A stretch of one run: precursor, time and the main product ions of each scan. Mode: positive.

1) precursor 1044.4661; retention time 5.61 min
(727.3057,100) (801.3777,33) (510.2329,20) (508.2155,5) (322.1429,4) (565.2531,4) (165.0539,4) (365.1840,4) (139.0386,4) (709.2959,4) (463.1864,3) (547.2488,2) (252.1004,2)

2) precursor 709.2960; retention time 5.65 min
(709.2946,100) (272.1274,66) (216.0650,54) (477.2012,48) (438.1748,41) (547.2438,25) (170.0599,18) (276.1224,16) (206.0806,13) (446.1808,9) (188.0698,3) (216.0440,3) (478.2051,3) (318.1351,3)

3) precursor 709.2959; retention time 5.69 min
(709.2944,100) (272.1276,66) (477.2005,54) (216.0652,47) (438.1747,41) (547.2430,25) (170.0598,17) (206.0815,13) (276.1220,8) (446.1831,8) (477.2634,4) (188.0696,3)

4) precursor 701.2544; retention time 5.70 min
(230.0807,100) (229.0970,58) (275.1023,51) (507.1746,49) (233.0805,43) (215.0696,36) (163.0749,29) (228.1021,28) (165.0544,28) (329.1486,23) (195.0646,23) (461.1685,19) (187.0891,19) (701.2442,16)

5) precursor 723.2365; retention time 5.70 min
(723.2326,100) (491.1420,34) (561.1841,30) (297.0828,9) (459.1146,8) (529.1563,5) (336.1590,5) (475.1434,5) (445.1339,4) (678.1153,3) (361.1143,3) (455.9492,3) (165.0529,3) (72.9548,2)

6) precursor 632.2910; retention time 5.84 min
(244.1538,100) (632.2906,44) (470.2373,23) (124.0757,21) (152.0699,17) (165.0541,12) (170.0811,9) (438.2109,8) (368.1699,8) (226.1446,5) (142.0863,5) (272.1481,4) (288.1819,4) (188.0917,3)

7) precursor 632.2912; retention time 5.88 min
(244.1539,100) (170.0810,99) (142.0860,40) (632.2884,26) (124.0755,24) (188.0911,19) (152.0705,14) (470.2363,13) (312.1426,11) (474.1961,10) (165.0532,7) (214.1434,7) (441.8440,5) (368.8458,5)

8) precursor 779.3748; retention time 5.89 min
(705.3005,100) (349.1901,54) (707.3167,37) (475.2213,37) (473.2055,32) (779.3748,31) (543.2468,14) (545.2646,14) (511.2210,8) (515.2539,7) (366.2066,6) (228.1016,5) (513.2313,5) (165.0546,4)

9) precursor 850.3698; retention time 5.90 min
(209.0805,100) (177.0543,78) (107.0494,40) (165.0542,39) (251.1277,38) (195.0653,19) (207.1008,16) (283.1528,15) (573.4855,14) (265.1442,11) (139.0389,10) (181.1220,10) (151.0385,9) (183.0647,7)

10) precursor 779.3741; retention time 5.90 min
(705.3004,100) (349.1902,50) (707.3154,43) (475.2216,39) (779.3732,32) (473.2060,30) (543.2477,17) (366.2057,10) (545.2640,9) (511.2217,9) (515.2531,6) (165.0545,5) (387.2085,3) (513.2365,3)

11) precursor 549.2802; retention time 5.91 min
(549.2798,100) (489.2592,57) (280.1539,22) (192.0652,16) (429.2382,10) (178.0856,6) (457.2321,5) (345.1423,5) (445.1935,4) (210.0755,4) (531.2690,4) (220.1326,3) (460.2181,3) (167.0702,2)

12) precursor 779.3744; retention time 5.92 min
(705.3001,100) (349.1902,44) (473.2059,35) (779.3735,30) (707.3168,24) (475.2231,23) (543.2475,14) (511.2233,9) (545.2610,9) (165.0545,8) (515.2488,6) (366.2058,6) (747.4263,3) (228.1011,3)

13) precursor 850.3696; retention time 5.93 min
(209.0805,100) (177.0543,64) (107.0493,39) (251.1272,34) (165.0544,33) (207.1013,15) (195.0656,14) (283.1537,12) (139.0387,12) (265.1426,11) (151.0388,10) (227.0907,7) (149.0596,7) (181.1219,7)

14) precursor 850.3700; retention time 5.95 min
(209.0804,100) (177.0542,72) (165.0543,37) (107.0493,36) (251.1271,32) (207.1009,17) (283.1533,17) (195.0650,13) (265.1436,10) (151.0384,9) (149.0596,8) (139.0390,8) (181.1213,7) (167.0702,6)

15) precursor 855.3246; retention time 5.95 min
(495.1830,100) (855.3233,76) (411.1255,53) (623.2301,45) (467.1884,34) (699.2811,28) (339.1414,19) (205.0467,15) (235.0939,15) (393.1157,14) (283.0183,14) (249.0743,14) (255.0826,9) (179.0311,8)

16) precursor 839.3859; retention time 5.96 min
(839.3811,100) (272.1273,51) (481.2329,41) (253.1329,21) (779.3635,16) (299.1372,12) (271.1445,11) (187.0864,9) (222.1120,9) (761.3554,8) (160.0754,8) (541.2532,8) (309.1966,6) (635.7782,6)

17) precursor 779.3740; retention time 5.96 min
(705.2991,100) (349.1903,83) (707.3167,75) (475.2224,55) (779.3731,52) (473.2073,32) (543.2526,29) (366.2063,18) (511.2202,17) (545.2637,13) (747.1369,11) (515.2530,9) (513.2371,7) (387.2035,7)

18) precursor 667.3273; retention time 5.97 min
(329.1643,100) (417.1795,24) (667.3284,23) (94.0654,13) (331.1803,13) (337.1538,13) (574.2680,12) (546.2728,8) (505.1985,8) (303.1485,8) (236.1066,7) (301.1700,7) (322.1427,5) (277.1328,4)

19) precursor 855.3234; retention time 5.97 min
(855.3218,100) (495.1837,82) (411.1247,56) (623.2302,45) (467.1877,36) (699.2833,30) (283.0188,26) (205.0466,21) (339.1413,19) (235.0934,18) (249.0739,14) (165.0547,10) (393.1137,10) (179.0324,8)

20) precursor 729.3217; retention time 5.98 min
(472.2192,100) (325.1903,21) (535.2473,15) (655.3243,14) (729.3265,13) (204.1027,11) (135.1042,11) (503.2204,8) (82.8994,7) (670.5025,7) (253.1296,6) (576.9026,6) (179.9098,5) (63.9145,5)

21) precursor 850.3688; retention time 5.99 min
(209.0805,100) (177.0543,60) (251.1272,35) (165.0543,34) (107.0493,32) (283.1536,21) (207.1012,19) (195.0651,15) (265.1430,13) (151.0386,9) (139.0386,9) (181.1222,6) (213.1116,6) (149.0598,5)

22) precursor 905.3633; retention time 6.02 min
(825.4053,100) (556.2783,15) (765.3807,10) (747.4213,9) (385.0459,4) (130.1255,3)

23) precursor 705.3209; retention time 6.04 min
(532.2430,100) (705.3243,57) (500.2173,18) (367.1646,12) (518.2285,11) (335.1385,9) (322.1431,5) (673.3032,5) (436.6884,4) (473.2041,4) (238.0432,4) (112.1421,3) (71.0347,3)

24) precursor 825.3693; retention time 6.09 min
(541.2535,100) (481.2322,40) (272.1276,29) (528.2461,23) (825.3700,20) (749.3541,10) (527.2380,9) (808.3668,8) (683.3192,6) (470.2397,6) (670.3078,6) (792.3739,6) (656.2925,5) (523.2443,4)

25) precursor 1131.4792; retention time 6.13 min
(1087.4879,100) (1131.4810,52) (714.3232,49) (656.2889,30) (513.2323,18) (747.6686,16) (1027.4587,16) (567.2968,9) (570.2448,8) (211.1109,7) (222.1123,7) (479.7288,7) (446.2041,7) (312.8073,7)

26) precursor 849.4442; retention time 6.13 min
(457.2325,100) (319.1435,60) (259.1223,46) (849.4415,32) (506.2412,18) (397.2121,16) (287.1175,12) (656.2979,12) (580.3210,11) (188.1067,11) (729.3599,7) (775.3718,5) (305.1276,4) (613.3186,4)

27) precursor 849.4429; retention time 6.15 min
(457.2323,100) (319.1435,58) (259.1229,51) (849.4406,34) (506.2449,19) (397.2122,18) (287.1175,16) (188.1065,11) (687.3878,11) (580.3162,9) (656.2999,8) (775.3709,8) (613.3187,7) (513.2185,7)

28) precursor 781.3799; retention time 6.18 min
(781.3757,100) (144.0804,19) (255.1481,13) (589.1898,9)

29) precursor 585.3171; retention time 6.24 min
(585.3173,100) (316.1906,82) (525.2953,49) (82.9155,6) (300.2408,5)

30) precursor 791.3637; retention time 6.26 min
(791.3622,100) (731.3430,41) (251.1171,35) (490.2108,31) (522.2381,30) (258.1119,23) (260.1278,23) (222.1122,17) (303.1116,12) (467.2174,11) (212.0700,10) (462.2147,10) (699.3142,9) (481.2335,9)

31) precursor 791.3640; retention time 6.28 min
(791.3629,100) (731.3397,42) (251.1176,36) (490.2119,28) (522.2389,25) (258.1118,24) (260.1279,23) (222.1123,17) (303.1108,13) (467.2162,12) (699.3152,10) (212.0705,10) (462.2156,9) (481.2312,8)

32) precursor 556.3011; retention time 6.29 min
(556.3007,100) (482.2287,41) (155.0812,11) (353.1669,10) (328.1545,7) (133.8383,4) (216.8107,4)

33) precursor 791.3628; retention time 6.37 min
(791.3650,100) (731.3393,32) (490.2099,28) (759.3434,26) (462.2174,23) (258.1112,17) (522.2384,15) (251.1170,14) (260.1278,13) (699.3133,12) (222.1121,12) (467.2174,8) (249.1018,8) (407.1942,5)

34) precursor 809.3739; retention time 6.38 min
(809.3730,100) (496.2562,15) (540.2471,14) (260.1270,14) (258.1123,11) (144.0802,9) (749.3441,8) (765.3826,8) (387.1709,8) (740.3676,7) (82.1166,6) (136.1116,6) (467.2170,6) (327.1485,6)

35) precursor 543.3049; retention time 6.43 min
(543.3052,100) (409.2110,70) (274.1794,47) (202.1221,34) (483.2843,20) (349.1902,7) (302.1381,6) (525.2955,5) (465.2738,3) (451.2599,3) (423.2621,2) (391.2015,2) (318.1693,2) (321.1580,2)

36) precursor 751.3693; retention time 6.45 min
(751.3693,100) (144.0813,14) (746.1978,13) (82.9076,9) (703.3510,9) (618.6874,9) (335.7008,8) (545.4294,8) (633.8359,8) (135.0117,7) (53.9436,7) (62.9187,7)

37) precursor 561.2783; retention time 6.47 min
(561.2795,100) (501.2592,21) (294.1690,19) (192.1015,17) (369.2164,8) (292.1541,6) (469.2278,5) (186.8118,5) (262.1434,5) (122.9189,4) (224.9587,4) (91.0571,4)

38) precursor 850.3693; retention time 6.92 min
(209.0805,100) (177.0543,73) (573.4858,45) (165.0542,27) (107.0493,27) (251.1265,27) (207.1011,25) (283.1531,15) (195.0646,15) (151.0390,9) (139.0385,8) (265.1432,7) (149.0594,7) (167.0699,7)

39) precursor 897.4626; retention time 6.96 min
(897.4623,100) (628.3373,35) (837.4338,19) (413.2429,10) (257.0078,5) (747.4926,4) (168.2009,4) (341.1463,4) (222.1092,4) (591.0797,4) (226.0587,4) (448.8794,4) (150.0050,3) (101.9529,3)

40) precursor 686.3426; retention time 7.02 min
(417.2159,100) (686.3409,67) (626.3188,47) (302.1725,9) (230.1163,9) (397.2120,6) (359.0263,5) (460.9421,5) (164.9724,5) (402.1837,5) (628.7316,5) (279.9198,4) (79.0011,4)

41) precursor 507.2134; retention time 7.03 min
(475.1853,100) (195.0024,19) (457.1769,12) (447.1916,10) (403.1645,9) (437.1714,9) (313.2726,8) (435.1878,7) (405.1424,6) (176.9914,6) (335.6764,5) (144.0807,4) (391.1613,4) (415.1620,3)

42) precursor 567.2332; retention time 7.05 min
(567.2336,100) (339.1708,29) (167.0704,17) (220.1321,16) (166.0863,14) (335.6687,14) (229.0699,7) (498.7314,6) (304.1343,6) (344.3778,6) (102.9936,5)

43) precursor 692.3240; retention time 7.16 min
(618.2502,100) (386.1569,33) (384.1402,25) (382.1246,4) (300.1209,4) (541.2130,2) (421.8826,2) (109.0262,2) (264.7154,2) (456.1976,2) (473.9307,2)

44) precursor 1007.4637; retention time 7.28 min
(789.3848,100) (1007.4621,94) (729.3630,53) (757.3593,42) (520.2595,10) (549.2879,8) (975.4388,6) (627.3364,6) (697.3376,5) (82.9049,4) (471.1557,4) (345.2743,4) (510.8371,4) (392.3458,3)

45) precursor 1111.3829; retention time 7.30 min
(165.0543,100) (177.0542,90) (209.0803,84) (139.0387,79) (107.0492,23) (109.0284,20) (149.0594,18) (167.0699,17) (191.0699,14) (151.0386,14) (195.0647,12) (159.0437,10) (339.1066,7) (127.0387,6)

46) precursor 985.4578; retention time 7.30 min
(985.4584,100) (699.2817,64) (467.1875,33) (625.3177,31) (541.2611,25) (753.3652,20) (339.1403,16) (205.0466,9) (537.2292,8) (309.1666,7) (235.0930,6) (305.1352,6) (159.1379,4) (679.2913,4)

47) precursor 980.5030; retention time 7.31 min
(209.0804,100) (177.0542,67) (165.0544,34) (251.1272,27) (107.0493,24) (283.1535,13) (207.1011,13) (139.0387,13) (195.0648,11) (265.1428,9) (151.0389,8) (181.1215,7) (149.0596,6) (109.0284,6)

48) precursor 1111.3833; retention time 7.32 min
(165.0542,100) (209.0804,87) (177.0542,86) (139.0387,75) (107.0491,24) (109.0284,20) (149.0593,18) (195.0647,17) (191.0700,16) (167.0699,14) (151.0386,10) (306.2783,8) (159.0435,7) (321.0977,6)

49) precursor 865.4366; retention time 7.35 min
(865.4358,100) (805.4190,26) (258.1111,14) (353.1487,11) (293.1266,9) (596.3114,9) (462.2184,9) (490.2128,7) (251.1172,6) (339.1473,6) (222.1133,6) (747.4449,5) (605.4761,4) (707.9172,3)

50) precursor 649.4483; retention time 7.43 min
(223.1297,100) (177.0880,86) (253.1401,63) (207.0985,45) (193.1194,34) (299.1829,8) (269.1713,8) (283.1509,5) (131.1067,5) (59.0498,4) (369.2247,4) (251.1249,3) (339.2139,2)

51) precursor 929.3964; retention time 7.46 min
(929.3963,100) (643.2197,85) (411.1254,63) (541.2609,47) (569.2562,23) (697.3019,23) (481.1681,18) (309.1659,9) (249.0728,9) (283.0788,8) (255.0830,7) (205.0466,5) (467.1888,4) (159.1376,4)

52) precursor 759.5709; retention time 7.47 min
(184.0729,100) (759.5717,15) (185.0764,14) (209.0804,7) (177.0542,6) (165.0543,5) (139.0386,2) (107.0492,2) (124.9997,2)

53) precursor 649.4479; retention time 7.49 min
(177.0880,100) (223.1298,98) (253.1401,60) (207.0986,54) (193.1194,39) (269.1710,8) (299.1830,7) (369.2229,7) (131.1068,5) (59.0498,4) (283.1496,3) (251.1250,3) (297.1651,2)

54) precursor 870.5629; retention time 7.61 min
(870.5625,100) (592.2664,24) (519.2380,13) (531.2383,12) (591.2596,11) (520.2457,8) (548.2774,6) (533.2533,5) (459.2170,3) (838.5342,3) (593.2720,3) (492.2531,3) (460.2241,3) (560.2433,2)

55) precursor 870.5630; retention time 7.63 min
(870.5620,100) (592.2659,24) (531.2377,12) (519.2376,11) (591.2589,10) (520.2452,9) (548.2768,6) (533.2542,6) (492.2504,3) (838.5352,3) (593.2737,3) (459.2179,3) (460.2236,2) (560.2415,2)

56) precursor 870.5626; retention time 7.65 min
(870.5626,100) (592.2663,22) (519.2384,11) (531.2380,10) (591.2593,10) (520.2463,8) (548.2773,6) (533.2538,5) (593.2739,3) (459.2165,3) (838.5342,3) (492.2497,2) (460.2243,2) (560.2361,2)

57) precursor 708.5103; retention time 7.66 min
(551.3273,100) (495.2650,93) (607.3896,87) (663.4515,60) (439.2031,12) (57.0705,3)

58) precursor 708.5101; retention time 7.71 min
(551.3277,100) (495.2648,91) (607.3903,89) (663.4527,63) (439.2032,10) (377.3185,2)

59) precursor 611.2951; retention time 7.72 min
(339.1696,100) (166.0860,71) (611.2954,38) (199.0597,26) (321.1590,15) (220.1326,14) (307.1436,13) (255.1221,13) (169.0493,12) (174.0910,11) (537.2221,11) (265.1332,9) (143.0701,7) (141.0543,6)

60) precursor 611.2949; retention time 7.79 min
(339.1694,100) (611.2947,68) (166.0858,40) (143.0700,34) (220.1325,20) (155.0699,19) (125.0595,10) (321.1591,9) (137.0594,7) (537.2223,7) (174.0910,7) (127.0751,7) (322.1427,7) (171.0648,6)

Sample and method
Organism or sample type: Catharanthus roseus
Acquired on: Orbitrap Fusion
Setting: botanical garden, adult live plants
Material: leaf
Project: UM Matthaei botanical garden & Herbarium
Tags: Plant peptides
